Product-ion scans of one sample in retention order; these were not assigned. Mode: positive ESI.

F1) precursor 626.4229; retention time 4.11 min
199.180 16
207.082 11
219.018 12
227.167 11
239.085 11
311.202 11
399.263 15
491.242 12
564.164 12
608.422 35
623.030 23
623.350 12
624.036 24
626.424 100

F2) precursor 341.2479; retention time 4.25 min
133.099 62
159.114 76
168.091 70
171.116 100
195.132 80
205.165 72
210.141 88
225.166 72
235.159 62
261.187 84
269.156 72
279.068 76
285.030 66
330.089 90

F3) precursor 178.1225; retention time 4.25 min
137.059 12
149.008 11
178.125 100

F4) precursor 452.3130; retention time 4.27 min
83.086 10
98.084 10
105.069 9
137.059 10
156.075 15
159.118 9
183.075 12
191.107 9
232.166 12
351.160 10
402.738 10
413.241 9
450.300 10
452.315 100

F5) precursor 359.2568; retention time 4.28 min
135.123 13
145.103 19
153.088 21
159.117 16
165.087 13
197.130 19
199.152 23
201.158 21
227.174 17
231.137 26
323.237 23
341.245 100
342.251 13
359.252 56

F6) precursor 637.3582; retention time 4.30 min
299.139 59
358.153 22
359.161 17
387.192 100
388.192 31
464.209 13
466.231 85
467.233 48
513.288 23
589.293 26
591.317 79
592.319 12
635.342 52
637.360 40

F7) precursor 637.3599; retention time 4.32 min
116.075 20
271.147 19
359.157 34
387.187 83
388.189 28
464.215 22
465.232 26
466.238 100
512.268 27
589.281 30
591.317 54
592.327 33
635.344 25
637.352 43

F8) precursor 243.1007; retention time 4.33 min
79.052 7
107.050 63
108.053 9
114.882 8
123.044 53
125.055 10
131.048 8
133.065 38
137.055 8
149.056 7
159.042 7
159.948 8
195.966 7
243.098 100

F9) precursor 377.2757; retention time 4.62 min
121.100 46
145.097 24
175.110 23
201.105 23
239.141 20
321.216 32
339.230 86
340.235 19
341.238 33
342.253 47
357.244 65
359.262 85
375.250 55
377.280 100

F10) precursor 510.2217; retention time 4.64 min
279.144 3
355.256 5
356.273 5
411.194 4
411.250 100
412.254 21
413.256 7
429.212 5
429.258 52
430.260 10
431.279 3
481.233 3
494.265 4
510.217 7

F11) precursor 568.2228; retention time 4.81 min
373.266 10
393.206 19
411.218 66
412.226 31
429.228 59
430.233 18
447.241 32
465.251 18
509.191 18
527.198 85
528.203 33
545.207 100
546.211 34
547.207 17

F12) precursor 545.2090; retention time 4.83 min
123.121 18
177.057 19
355.268 34
379.293 19
411.287 26
429.225 18
429.302 100
450.356 16
468.368 18
498.971 22
507.497 23
509.029 22
527.206 19
543.322 20

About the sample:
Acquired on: maXis
Run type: pooled QC
Data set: CalTech murine model autism study
